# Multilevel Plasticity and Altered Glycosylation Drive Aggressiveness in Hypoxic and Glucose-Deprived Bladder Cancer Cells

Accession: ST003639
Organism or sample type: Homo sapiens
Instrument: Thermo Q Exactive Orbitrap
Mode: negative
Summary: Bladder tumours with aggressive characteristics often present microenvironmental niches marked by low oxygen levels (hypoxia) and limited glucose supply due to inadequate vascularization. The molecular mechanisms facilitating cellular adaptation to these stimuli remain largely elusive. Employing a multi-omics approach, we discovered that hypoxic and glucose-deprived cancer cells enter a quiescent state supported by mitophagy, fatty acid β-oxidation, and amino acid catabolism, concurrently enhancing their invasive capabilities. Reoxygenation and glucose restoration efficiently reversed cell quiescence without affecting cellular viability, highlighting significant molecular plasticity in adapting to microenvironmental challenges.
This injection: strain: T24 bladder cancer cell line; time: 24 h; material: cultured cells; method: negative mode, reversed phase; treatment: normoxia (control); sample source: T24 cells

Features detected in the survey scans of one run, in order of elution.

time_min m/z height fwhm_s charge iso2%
9.60 275.1663 8.4e4 16 - -
9.62 447.0657 5.6e4 5 - -
9.62 408.9478 5.5e4 41 - -
9.62 404.9536 3.9e4 35 - -
9.67 187.0134 4.6e5 146 1 -
9.67 344.2816 9.1e4 5 - -
9.67 109.0398 4.5e4 107 - -
9.67 601.5185 4.4e4 53 - -
9.71 374.9866 4.8e4 123 - -
9.71 182.9240 4.3e4 11 - -
9.71 112.9535 4.2e4 14 - -
9.73 301.2183 1.0e5 8 - -
9.73 406.9506 6.3e4 45 - -
9.76 370.9925 4.4e4 110 - -
9.78 239.2021 9.6e4 10 - -
9.78 183.0558 6.3e4 29 - -
9.78 156.8655 5.7e4 43 - -
9.78 187.0612 4.3e4 106 - -
9.80 576.3345 4.9e5 7 1 -
9.80 549.3155 2.7e5 7 - -
9.80 559.3443 8.6e4 5 - -
9.80 551.3117 8.3e4 5 - -
9.82 277.2181 3.2e5 7 - -
9.82 251.2023 3.1e5 5 - -
9.82 112.9981 6.8e4 14 - -
9.82 256.2371 4.5e4 118 - -
9.87 277.1818 1.6e5 12 1 -
9.87 552.3691 1.2e5 14 1 -
9.87 125.8993 3.8e4 14 - -
9.89 182.9818 8.3e4 60 - -
9.89 443.2779 6.7e4 144 - -
9.89 112.9897 6.5e4 7 - -
9.89 136.8979 5.6e4 26 - -
9.89 134.8880 5.1e4 45 - -
9.91 182.9743 6.2e4 35 - -
9.91 183.0031 6.1e4 20 - -
9.91 118.8989 4.8e4 62 - -
9.91 554.3855 4.0e4 15 - -
9.94 165.0405 2.6e5 5 - -
9.94 223.0287 1.7e5 5 - -
9.94 455.2257 1.4e5 7 - -
9.94 356.2068 1.3e5 8 - -
9.94 339.2164 1.3e5 7 - -
9.94 371.1545 5.9e4 7 - -
9.94 370.2973 5.2e4 5 - -
9.94 92.0244 3.9e4 94 - -
9.96 128.9962 1.9e5 142 - -
9.96 334.2247 1.6e5 8 - -
9.96 307.2056 1.0e5 7 - -
9.96 125.8994 4.0e4 12 - -
9.98 295.1900 3.2e5 7 - -
9.98 312.1804 2.7e5 5 - -
9.98 160.9351 2.6e5 64 - -
9.98 323.1907 1.3e5 4 - -
9.98 128.0346 5.8e4 153 - -
9.98 112.9910 5.2e4 15 - -
9.98 103.0027 4.9e4 70 - -
9.98 146.9596 4.6e4 41 - -
10.01 569.2754 7.1e4 18 - -
10.05 183.0033 6.5e4 27 - -
10.07 602.3504 2.6e5 5 1 -
10.07 575.3313 1.2e5 4 - -
10.07 285.0090 4.1e4 109 - -
10.10 144.9023 4.0e4 62 - -
10.14 489.3563 7.7e4 5 - -
10.16 159.9387 6.7e4 54 - -
10.16 183.0148 3.8e4 38 - -
10.16 134.9104 3.7e4 34 - -
10.19 230.1402 1.7e5 108 - -
10.19 133.0135 5.2e4 72 - -
10.19 125.8992 3.9e4 18 - -
10.21 338.1962 2.8e5 5 1 -
10.21 321.2058 2.6e5 5 1 -
10.21 349.2064 2.4e5 5 - -
10.21 299.2238 1.8e5 5 - -
10.21 437.2149 1.5e5 5 - -
10.21 360.2406 1.4e5 8 - -
10.21 390.2887 5.3e4 5 - -
10.21 333.2214 5.2e4 7 - -
10.23 136.8979 7.8e4 19 - -
10.23 134.8849 6.0e4 55 - -
10.25 365.2476 3.1e5 5 - -
10.25 367.2448 1.0e5 5 - -
10.25 134.8518 7.4e4 99 - -
10.25 172.0025 5.3e4 92 - -
10.25 403.2655 3.7e4 12 - -
10.27 283.2652 1.8e5 139 - -
10.27 366.9858 1.1e5 145 - -
10.27 134.9367 5.6e4 28 - -
10.27 524.9620 4.7e4 11 - -
10.27 183.0561 4.4e4 12 - -
10.30 134.8885 1.0e5 36 - -
10.30 255.0104 4.1e4 53 - -
10.32 112.9981 1.0e5 34 - -
10.32 590.3503 9.4e4 7 - -
10.34 281.2495 4.4e4 124 - -
10.36 628.3663 7.9e4 5 - -
10.36 125.8992 4.9e4 17 - -
10.36 796.5520 4.8e4 26 - -
10.36 284.2686 4.6e4 118 - -
10.39 273.0213 7.6e4 53 - -
10.39 112.9802 7.0e4 48 - -
10.41 257.9978 3.2e5 47 - -
10.41 225.0359 2.3e5 52 - -
10.41 307.9949 7.0e4 62 - -
10.43 329.2497 5.6e5 5 - -
10.43 203.0561 4.3e4 122 - -
10.43 348.9751 4.3e4 128 - -
10.43 189.0403 4.1e4 96 - -
10.45 530.4191 1.8e5 5 - -
10.45 197.0043 1.6e5 57 - -
10.45 138.8894 1.4e5 55 - -
10.45 299.1985 1.2e5 66 - -
10.45 218.1036 7.2e4 84 - -
10.45 362.1947 6.1e4 48 - -
10.50 241.2178 3.8e5 7 1 -
10.50 146.0038 4.4e4 46 - -
10.50 146.9594 4.3e4 56 - -
10.50 535.9074 3.8e4 27 - -
10.52 501.9463 5.0e4 30 - -
10.52 499.9492 4.5e4 34 - -
10.52 533.9102 3.8e4 29 - -
10.54 139.0063 4.8e5 17 - -
10.54 285.2445 8.2e4 20 - -
10.54 347.0133 4.9e4 9 - -
10.54 293.1367 4.4e4 46 - -
10.57 113.0176 5.9e4 12 - -
10.59 125.8994 6.2e4 16 - -
10.59 268.0060 5.4e4 27 - -
10.59 146.0163 5.0e4 24 - -
10.61 199.0137 6.2e4 135 - -
10.63 112.9981 1.5e5 12 - -
10.63 401.2923 1.1e5 5 - -
10.63 112.9720 6.2e4 15 - -
10.63 134.8776 4.8e4 42 - -
10.66 516.4037 5.0e5 5 - -
10.68 551.3312 3.8e5 5 1 33
10.70 305.2496 6.6e4 7 - -
10.70 125.8994 6.5e4 8 - -
10.72 112.9812 5.8e4 19 - -
10.75 242.1768 2.4e5 4 - -
10.75 744.5662 7.4e4 11 - -
10.75 178.8151 6.6e4 65 - -
10.75 178.8434 4.2e4 117 - -
10.77 544.4350 4.3e5 4 1 -
10.77 734.5377 2.4e5 11 1 36
10.77 146.9591 8.7e4 31 - -
10.77 134.8896 5.7e4 21 - -
10.81 579.3431 4.2e5 5 1 -
10.81 293.1413 3.9e4 15 - -
10.83 146.0040 8.1e4 28 - -
10.83 378.9857 4.8e4 37 - -
10.83 301.0949 4.2e4 5 - -
10.83 247.9893 3.7e4 36 - -
10.86 350.1267 1.2e5 9 - -
10.86 144.9024 4.3e4 11 - -
10.86 178.9937 3.9e4 87 - -
10.90 242.1767 3.1e5 7 - -
10.90 134.8996 6.5e4 5 - -
10.92 112.9879 1.3e5 42 - -
10.92 175.9810 4.0e4 33 - -
10.94 125.8993 8.8e4 20 - -
10.94 133.0149 7.2e4 25 - -
10.94 98.7260 4.4e4 8 - -
10.99 245.8955 9.7e4 58 - -
11.01 243.8999 2.4e5 57 - -
11.01 227.9741 2.2e5 82 - -
11.01 279.1645 2.0e5 17 - -
11.01 151.0256 2.0e5 394 - -
11.01 98.6152 1.5e5 12 - -
11.01 340.2118 1.3e5 7 - -
11.01 98.6133 8.2e4 12 - -
11.01 163.9115 6.5e4 50 - -
11.01 98.7267 6.4e4 7 - -
11.03 162.9394 3.2e5 69 - -
11.03 162.9133 2.6e5 68 - -
11.03 235.9887 2.4e5 113 - -
11.03 169.9284 2.3e5 54 - -
11.03 301.2394 1.9e5 5 - -
11.03 351.2220 1.3e5 5 - -
11.03 150.0666 1.2e5 162 - -
11.03 147.9622 9.5e4 70 - -
11.03 155.0207 6.7e4 41 - -
11.03 198.8507 6.1e4 58 - -
11.03 185.0579 5.0e4 53 - -
11.03 159.9784 4.6e4 41 - -
11.03 93.0196 4.5e4 81 - -
11.03 150.0416 4.3e4 91 - -
11.03 167.0379 4.2e4 16 - -
11.03 299.1499 4.2e4 17 - -
11.03 134.0352 4.0e4 141 - -
11.03 125.9327 3.9e4 17 - -
11.03 235.0651 3.8e4 35 - -
11.03 124.0337 3.8e4 24 - -
11.05 112.9981 2.3e5 22 - -
11.05 156.0046 2.2e5 337 - -
11.05 246.9883 1.2e5 77 - -
11.05 136.9907 8.5e4 76 - -
11.05 133.0514 6.5e4 133 - -
11.05 285.9930 6.2e4 367 - -
11.05 574.9590 4.2e4 8 - -
11.05 144.9641 4.2e4 30 - -
11.05 181.0537 4.0e4 45 - -
11.05 255.8372 3.9e4 8 - -
11.05 280.9839 3.8e4 11 - -
11.05 101.9823 3.7e4 7 - -
11.08 112.9805 9.9e4 41 - -
11.08 146.9173 5.9e4 36 - -
11.08 339.2010 4.1e4 32 - -
11.10 133.0149 8.5e4 12 - -
11.10 248.0158 6.8e4 192 - -
11.10 112.9914 5.0e4 25 - -
11.10 468.9742 4.5e4 7 - -
11.12 251.0601 4.0e4 26 - -
11.12 190.0369 3.8e4 41 - -
11.14 262.0101 7.4e4 88 - -
11.14 101.9231 4.4e4 12 - -
11.14 153.0221 4.1e4 26 - -
11.14 223.7986 3.7e4 65 - -
11.16 115.0028 3.2e5 97 - -
11.16 299.2601 2.4e5 13 1 -
11.16 194.8556 1.9e5 44 - -
11.16 196.8531 1.4e5 50 - -
11.16 200.0618 1.3e5 68 - -
11.16 112.9887 1.1e5 71 - -
11.16 562.3617 9.7e4 5 - -
11.16 174.0419 8.5e4 321 - -
11.16 134.8993 7.7e4 21 - -
11.16 128.9953 7.4e4 39 - -
11.16 146.9178 6.4e4 113 - -
11.16 321.2211 6.0e4 24 - -
11.16 134.8897 5.7e4 17 - -
11.16 164.9859 5.6e4 53 - -
11.16 182.9852 5.4e4 12 - -
11.16 134.8777 4.8e4 8 - -
11.16 146.9466 4.4e4 16 - -
11.16 225.0079 4.3e4 51 - -
11.16 252.9948 4.1e4 48 - -
11.16 182.9969 4.0e4 39 - -
11.19 317.2262 4.0e5 5 - -
11.19 327.2552 3.8e5 5 - -
11.19 563.5063 2.4e5 5 - -
11.19 319.2233 1.4e5 5 - -
11.19 362.2562 1.0e5 9 - -
11.19 366.2274 1.0e5 7 - -
11.19 146.0586 8.5e4 12 - -
11.19 377.2378 7.5e4 7 - -
11.19 161.0576 6.5e4 34 - -
11.19 162.0305 5.0e4 11 - -
11.19 146.9861 3.9e4 21 - -
11.19 185.0817 3.9e4 28 - -
11.19 373.0977 3.7e4 17 - -
11.21 146.9593 8.5e4 52 - -
11.21 134.8888 7.5e4 34 - -
11.21 276.1730 5.3e4 9 - -
11.21 170.9965 4.7e4 54 - -
11.23 132.0309 1.5e5 322 - -
11.23 112.9721 6.7e4 16 - -
11.23 180.9811 6.2e4 39 - -
11.23 152.0018 6.0e4 61 - -
11.23 237.0442 5.3e4 53 - -
11.23 308.1596 4.9e4 68 - -
11.23 162.9026 4.6e4 59 - -
11.23 183.9055 4.5e4 24 - -
11.23 485.2845 4.0e4 12 - -
11.23 160.9734 3.8e4 60 - -
11.25 165.9056 1.3e5 78 - -
11.25 112.9524 9.8e4 58 - -
11.25 197.0124 4.9e4 45 - -
11.27 598.5189 7.5e4 24 - -
11.27 194.9886 7.1e4 66 - -
11.27 178.9770 6.6e4 63 - -
11.27 167.0015 6.1e4 55 - -
11.30 403.3078 3.7e5 5 - -
11.30 122.9750 1.7e5 171 - -
11.30 101.9229 5.2e4 7 - -
11.30 82.9708 4.3e4 12 - -
11.32 393.2792 4.3e5 5 - -
11.32 84.9501 3.9e5 58 - -
11.32 125.8992 1.1e5 25 - -
11.32 264.9691 4.9e4 8 - -
11.34 112.9981 3.5e5 16 - -
11.34 147.0307 1.3e5 196 - -
11.34 378.9856 4.5e4 7 - -
11.36 129.9906 2.2e5 55 - -
11.36 146.0040 1.9e5 37 - -
11.36 124.9832 8.0e4 47 - -
11.36 297.9858 6.5e4 57 - -
11.36 112.9723 5.9e4 10 - -
11.36 152.9858 5.3e4 43 - -
11.36 122.0352 5.2e4 51 - -
11.36 143.0708 4.7e4 18 - -
11.38 275.1696 4.6e5 9 1 -
11.38 327.2552 1.6e5 7 - -
11.38 114.9254 1.2e5 46 - -
11.38 113.0164 1.0e5 59 - -
11.38 253.0761 9.5e4 72 - -
11.38 145.9914 8.6e4 35 - -
11.38 146.9715 7.8e4 34 - -
11.38 321.1746 6.3e4 5 - -
11.38 134.8993 4.9e4 10 - -
11.38 195.0333 4.7e4 61 - -
11.40 307.2654 1.3e5 7 - -
11.40 107.0354 1.1e5 68 - -
11.40 146.9604 9.1e4 26 - -
11.40 156.9886 8.2e4 38 - -
11.40 305.0712 6.0e4 42 - -
11.40 293.1802 5.5e4 39 - -
11.40 158.8706 4.3e4 77 - -
11.40 251.0601 4.3e4 7 - -
11.40 167.9031 3.7e4 14 - -
11.43 269.2494 1.6e5 8 - -
11.43 244.9860 9.8e4 69 - -
11.43 371.8772 8.9e4 31 - -
11.43 248.8702 5.7e4 17 - -
11.43 166.9933 5.6e4 12 - -
11.45 110.9748 8.2e4 58 - -
11.45 294.9832 5.0e4 199 - -
11.47 141.9169 7.2e4 43 - -
11.49 821.5695 4.0e5 52 - -
11.49 793.5382 3.6e5 62 1 -
11.49 163.9078 2.7e5 72 - -
11.49 767.5218 1.3e5 55 - -
11.49 820.5583 1.2e5 55 - -
11.51 111.0021 1.1e5 50 - -
11.51 127.9957 7.4e4 243 - -
11.51 114.9890 7.2e4 66 - -
11.51 163.0256 6.9e4 66 - -
11.51 156.0309 6.1e4 52 - -
11.51 82.9708 5.1e4 11 - -
11.51 162.0305 5.0e4 10 - -
11.51 845.5691 4.8e4 39 - -
11.51 153.0221 4.8e4 7 - -
11.54 279.1644 5.8e5 7 - -
11.54 112.9983 4.2e5 29 - -
11.54 1034.6805 3.6e5 8 1 -
11.54 84.9896 2.1e5 74 - -
11.54 184.0375 1.7e5 67 - -
11.54 112.9891 1.1e5 17 - -
11.54 161.0211 7.8e4 55 - -
11.54 80.9157 7.2e4 80 - -
11.54 700.5034 6.1e4 24 - -
11.54 307.9948 4.3e4 10 - -
11.54 226.8250 4.1e4 13 - -
11.56 162.9819 2.8e5 67 - -
11.56 183.0308 1.0e5 25 - -
11.56 112.9807 9.7e4 29 - -
11.56 177.0164 9.7e4 35 - -
11.56 188.0211 9.7e4 34 - -
11.56 152.0094 9.1e4 38 - -
11.56 248.8677 7.3e4 11 - -
11.56 151.0065 6.9e4 78 - -
11.56 78.9177 6.5e4 63 - -
11.56 171.0308 5.1e4 20 - -
11.56 203.0330 5.0e4 10 - -
11.56 221.0127 4.9e4 21 - -
11.56 119.9753 4.8e4 46 - -
11.56 209.9692 4.5e4 45 - -
11.58 226.9977 5.1e5 55 - -
11.58 136.9985 4.9e5 41 - -
11.58 160.0022 3.5e5 29 - -
11.58 123.0192 3.5e5 51 - -
11.58 145.9999 3.5e5 20 - -
11.58 176.0210 2.5e5 31 - -
11.58 819.5543 2.3e5 52 - -
11.58 822.5733 2.2e5 41 - -
11.58 223.9849 2.2e5 45 - -
11.58 160.0260 2.1e5 275 - -
11.58 159.0307 1.8e5 51 - -
11.58 118.9917 1.8e5 75 - -
11.58 98.9481 1.6e5 46 - -
11.58 348.8706 1.6e5 35 - -
11.58 141.0022 1.5e5 54 - -
11.58 118.0105 1.4e5 18 - -
11.58 151.0142 1.2e5 22 - -
11.58 248.9605 1.1e5 48 - -
11.58 276.9948 1.0e5 35 - -
11.58 212.0329 1.0e5 102 - -
11.58 118.0113 9.9e4 17 - -
11.58 188.9354 9.4e4 43 - -
11.58 146.0349 9.1e4 38 - -
11.58 131.0230 9.1e4 31 - -
11.58 180.0160 9.1e4 29 - -
11.58 125.9231 8.2e4 26 - -
11.58 847.5848 7.8e4 39 - -
11.58 101.9823 7.7e4 47 - -
11.58 237.0807 7.6e4 33 - -
11.58 207.9876 7.2e4 28 - -
11.58 146.9604 7.1e4 10 - -
11.58 125.8903 7.0e4 43 - -
11.58 163.0026 6.8e4 33 - -
11.58 235.0650 5.9e4 35 - -
11.58 128.0094 5.0e4 66 - -
11.58 189.0411 4.0e4 12 - -
11.58 108.9898 3.9e4 16 - -
11.60 117.0198 5.0e5 68 1 14
11.60 119.0121 3.2e5 25 - -
11.60 85.9985 3.2e5 38 - -
11.60 132.0196 2.9e5 30 - -
11.60 346.8729 2.0e5 63 - -
